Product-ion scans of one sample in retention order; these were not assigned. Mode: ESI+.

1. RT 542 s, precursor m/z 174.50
79.0560 26
84.9613 23
91.0542 33
120.0828 22
123.1176 24
124.0768 40
128.0630 27
133.0686 26
134.0692 20
135.0459 37
148.0821 24
149.0244 100
149.1007 22
152.0717 20
153.1302 27
158.0943 20
162.0543 25
162.1128 79
163.0401 30
163.1262 23
166.0870 28
170.0973 37

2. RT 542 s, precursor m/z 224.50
79.0552 12
91.0550 9
118.0660 12
130.0671 12
132.0801 9
133.0663 9
143.0733 10
146.0602 11
147.0471 9
147.0837 11
149.0258 28
159.0697 11
159.0917 11
165.0574 28
179.0719 82
180.0771 15
188.0732 18
193.0866 100
194.0911 8
201.1060 10
205.1597 17
221.0801 16

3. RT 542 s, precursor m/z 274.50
57.0694 3
121.0269 5
130.0604 2
149.0225 100
150.0266 10
151.0310 2
179.0687 12
193.0855 11
205.0861 8
221.0857 2
239.0914 24
240.0929 3

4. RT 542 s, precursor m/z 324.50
111.1152 47
112.8913 34
124.0761 33
133.0836 39
147.0458 35
153.0674 38
175.0964 38
180.1016 58
213.0921 45
219.0430 41
235.1006 39
241.0955 38
256.0891 36
265.1378 37
281.2437 36
301.1244 100
304.2168 36
305.0608 36
307.1565 36
309.1875 47
311.1206 34
318.1981 42

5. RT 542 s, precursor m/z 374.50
89.0580 69
120.0792 19
133.0853 100
149.0212 38
155.0984 20
177.1107 59
188.0699 16
199.1243 15
221.1377 28
265.1602 17
266.9997 33
340.2091 36
340.7147 19
352.1635 20
355.0711 37
355.2362 32
362.1526 28
362.2223 78
362.7217 38
370.7333 50
371.0973 32
371.2406 26

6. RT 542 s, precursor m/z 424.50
86.0615 27
133.0885 15
176.1071 17
198.1406 30
207.0361 23
209.1307 17
221.1271 21
235.1422 17
255.1628 27
261.1619 23
283.1927 15
287.1786 24
407.2227 18
410.7738 100
411.2749 50
411.7761 18
413.2672 19
415.2627 16
416.2610 16
419.7762 39
420.2776 29
421.2509 18

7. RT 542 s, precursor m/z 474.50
86.0592 18
147.0655 11
211.1478 12
221.0860 13
254.1716 16
255.1616 21
268.1674 17
296.1983 52
296.7004 18
297.6872 12
310.6954 20
341.0174 23
369.1252 11
429.0866 27
443.2851 32
445.1213 24
453.2105 12
457.2628 16
465.2686 19
466.3056 100
466.8051 62
467.3069 24

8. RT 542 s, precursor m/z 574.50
147.0471 87
191.0743 37
235.1016 24
255.1595 24
310.6941 35
322.2145 44
322.7177 29
323.7028 30
364.7431 65
365.2434 42
366.2290 30
379.2366 35
428.9481 22
541.3085 100
542.3099 41
555.2795 23
560.8123 23
569.3046 30
570.3668 61
570.7050 68
571.0404 44
571.2562 47

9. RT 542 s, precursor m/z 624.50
145.0667 12
147.0465 50
191.0733 27
235.1004 16
279.1263 11
377.7502 16
420.2754 11
585.3307 71
586.3445 36
587.3354 14
607.3922 25
607.7266 27
608.0598 15
608.3724 20
610.1825 14
613.3950 27
613.7297 19
614.0637 12
614.3950 11
615.2815 100
616.2812 47
617.2834 22

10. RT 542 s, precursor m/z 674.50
120.0805 11
177.0865 6
253.1180 9
611.2444 7
632.9048 5
633.4089 5
641.9138 7
642.4167 7
644.4081 7
644.7447 7
645.0778 5
650.4146 5
650.7473 7
652.3974 6
652.8956 5
659.3054 100
660.3111 35
660.8903 5
661.3063 20
662.3047 6
663.2704 12
663.7657 8

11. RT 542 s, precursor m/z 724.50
177.0888 34
688.4485 40
688.9454 35
689.4462 21
697.4497 61
697.9509 68
698.4536 25
698.7919 44
699.2912 43
699.7935 24
701.4060 24
707.4235 21
708.4390 27
709.4500 27
709.7798 25
716.4240 24
717.3721 100
717.7672 23
718.4556 46
718.7932 40
719.1283 26
719.4451 33

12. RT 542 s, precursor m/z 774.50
743.9772 27
744.4792 27
744.9802 16
752.9813 44
753.4836 39
753.9841 25
754.4816 11
755.4783 19
755.8151 12
756.1490 11
756.4771 10
761.3928 100
761.8190 25
762.1539 14
762.3951 40
763.4100 24
763.9700 13
764.4659 16
765.4368 19
766.4589 10
771.9647 13
772.4648 11

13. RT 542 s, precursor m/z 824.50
798.5039 26
798.8419 29
799.1772 24
799.5145 56
800.0184 49
800.5123 35
800.9998 23
801.5051 15
806.4956 15
808.5158 100
809.0176 92
809.5223 48
810.0198 26
810.5080 23
811.4908 19
812.4819 15
818.4988 18
819.5048 32
820.0103 21
820.5172 29
821.5121 26
824.4899 14

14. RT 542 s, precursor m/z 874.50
692.2430 18
853.5276 23
855.0471 42
855.5485 43
856.0449 34
856.5305 22
857.3353 83
858.3370 45
858.5242 18
860.5283 100
861.5296 65
862.5257 32
863.5359 28
864.0540 74
864.5573 86
865.0587 53
865.5490 28
866.0422 17
866.5431 24
867.2150 18
872.5526 33
872.8870 22

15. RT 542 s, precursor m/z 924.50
902.0089 32
902.5101 36
903.0200 23
903.5344 26
904.4692 20
905.5261 33
908.5563 19
908.8141 20
909.5676 39
909.9026 34
910.2482 29
910.5759 38
911.0815 34
911.5767 37
912.0641 19
912.5610 21
915.5576 20
919.5834 100
920.0836 100
920.5850 73
921.0807 26
921.5683 20

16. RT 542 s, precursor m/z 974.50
949.6108 8
950.5881 22
951.0576 9
951.5968 14
952.5848 6
956.5713 6
957.5510 14
958.0493 11
958.5449 15
959.5730 6
960.5897 6
964.4508 10
965.4545 6
966.1136 7
966.6118 12
967.1194 7
967.5950 6
969.5941 6
971.3792 61
971.5968 100
972.3781 49
972.6022 50

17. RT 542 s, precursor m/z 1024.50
994.5830 20
1001.6061 25
1002.5778 23
1004.6237 20
1005.0905 82
1005.5875 100
1006.0889 67
1006.5909 35
1007.0844 23
1007.6196 39
1009.3239 54
1010.3259 21
1011.3104 23
1013.0769 40
1013.5789 49
1014.0696 48
1014.5726 24
1015.6055 19
1016.3151 20
1021.6346 32
1021.9468 20
1022.6121 33

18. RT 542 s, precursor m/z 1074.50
1052.6321 33
1053.0121 25
1053.1305 31
1053.2643 26
1053.5209 22
1053.6292 37
1054.6093 20
1060.6450 100
1061.1326 54
1061.6350 74
1062.1282 35
1062.6354 36
1063.2888 23
1063.5283 18
1064.0126 21
1064.2748 19
1067.6068 17
1068.6041 22
1069.1113 20
1069.6215 23
1071.4249 63
1072.4241 24

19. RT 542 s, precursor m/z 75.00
51.0237 3
53.0020 9
53.0380 10
55.0550 5
56.0480 4
58.0647 10
59.0491 100
60.0493 14
60.0803 6
61.0336 25
67.0465 5
67.9903 5
69.0429 21
70.0614 5
72.0451 7
72.0811 6

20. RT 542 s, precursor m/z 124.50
55.0530 5
58.0643 59
59.0484 35
59.0708 16
61.0303 10
65.0375 24
70.0641 16
72.0810 18
73.0641 15
77.0380 15
79.0526 11
84.9575 6
91.0521 13
93.0554 7
106.0670 7
108.0552 6
108.0792 6
109.0098 7
118.0855 100
119.0941 6
121.0260 18
121.0903 12

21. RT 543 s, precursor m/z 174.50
77.0399 29
81.0672 30
91.0525 49
105.0688 35
115.0619 25
118.0677 32
123.0833 25
124.0751 34
125.0965 32
130.0737 55
131.0878 25
135.0454 46
149.0240 93
157.1004 39
162.0580 42
162.1139 100
163.0434 59
163.1215 29
166.0861 27
170.0984 45
171.1488 33
172.1077 31

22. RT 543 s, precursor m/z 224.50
91.0530 12
118.0658 24
130.0659 26
132.0794 12
133.0656 11
146.0595 12
147.0798 13
149.0236 41
159.0663 20
159.0897 16
160.0742 15
165.0544 36
178.0648 13
179.0703 100
180.0740 12
188.0702 25
193.0853 94
194.0891 19
205.1597 27
206.0803 21
220.1802 13
221.0813 19

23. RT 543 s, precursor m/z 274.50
57.0692 4
121.0279 4
149.0225 100
150.0251 10
179.0698 9
193.0841 12
194.0876 3
205.0863 9
221.0823 3
239.0915 21
240.0949 3
251.1841 2
258.1099 2
261.0705 3
270.2788 2

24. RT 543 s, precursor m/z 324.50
89.0594 66
112.8969 56
120.0813 66
133.0891 65
152.0694 66
180.1044 100
187.0767 49
227.1238 85
241.0951 64
255.1075 55
283.1118 83
284.1033 53
301.1461 81
302.1436 53
303.1676 50
304.2140 67
313.1364 100
317.0274 71
317.1258 78
318.1213 58
319.1368 49
322.1496 79

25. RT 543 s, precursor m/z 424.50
86.0606 41
133.0887 19
185.1169 62
207.0331 31
221.0848 18
221.1309 28
241.1717 18
242.1539 18
255.1624 34
287.1790 17
295.1058 25
313.1900 17
409.1834 25
410.7729 100
411.2761 71
411.7774 31
414.2458 20
416.2605 42
419.7785 44
420.2819 31
421.2515 18
422.2728 25

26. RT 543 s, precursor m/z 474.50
86.0583 15
147.0659 15
211.1466 14
254.1734 15
255.1598 22
268.1676 17
296.2003 36
296.6995 16
310.6955 23
341.0185 39
369.1206 14
429.0930 30
443.2874 44
445.1190 32
447.1100 14
453.2088 17
457.2734 17
459.1747 14
465.2616 28
466.3049 100
466.8053 59
467.3096 24

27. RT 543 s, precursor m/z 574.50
86.0595 25
147.0462 83
191.0727 30
235.0976 23
310.6932 32
322.2146 46
322.7140 26
323.6989 32
364.7414 54
365.2402 36
366.2288 30
379.2342 28
457.2910 26
541.3042 100
542.3092 59
555.2787 30
569.3034 30
570.3679 83
570.7014 81
571.0309 49
571.2527 43
571.3690 29

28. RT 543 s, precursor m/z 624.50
147.0460 47
191.0727 27
235.0984 11
377.7494 15
379.2357 11
585.3311 73
586.3470 40
586.8799 13
587.3370 14
605.3579 11
607.3868 29
607.7233 25
608.0579 16
608.3789 19
610.1826 13
613.3945 24
613.7258 20
614.0602 11
614.3941 12
615.2805 100
616.2825 41
617.2818 26

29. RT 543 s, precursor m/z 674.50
120.0800 14
177.0877 20
253.1193 7
324.1555 10
497.1995 7
610.7491 6
611.2456 10
633.4070 6
641.9130 10
642.4158 9
644.4117 6
644.7481 7
650.4150 7
650.7534 7
654.2662 13
654.7656 9
659.3057 100
660.3118 32
661.3076 18
662.3054 6
663.2707 13
663.7699 10

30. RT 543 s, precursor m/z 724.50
120.0790 35
177.0864 100
324.1541 51
611.2449 27
654.2638 39
654.7621 30
688.4400 34
688.9416 29
697.4458 55
697.9506 60
698.4449 26
698.7850 84
699.2850 94
699.7881 68
700.2924 23
709.7775 38
710.2806 28
717.3646 50
717.7635 48
718.2656 37
718.7803 45
720.7669 28

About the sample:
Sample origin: Homo sapiens
Instrument: TripleTOF 5600+
Study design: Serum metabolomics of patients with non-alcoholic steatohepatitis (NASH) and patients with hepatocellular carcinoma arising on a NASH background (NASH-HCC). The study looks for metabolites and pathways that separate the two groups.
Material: serum
Clinical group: NASH without carcinoma
Method: SWATH positive mode
Dataset: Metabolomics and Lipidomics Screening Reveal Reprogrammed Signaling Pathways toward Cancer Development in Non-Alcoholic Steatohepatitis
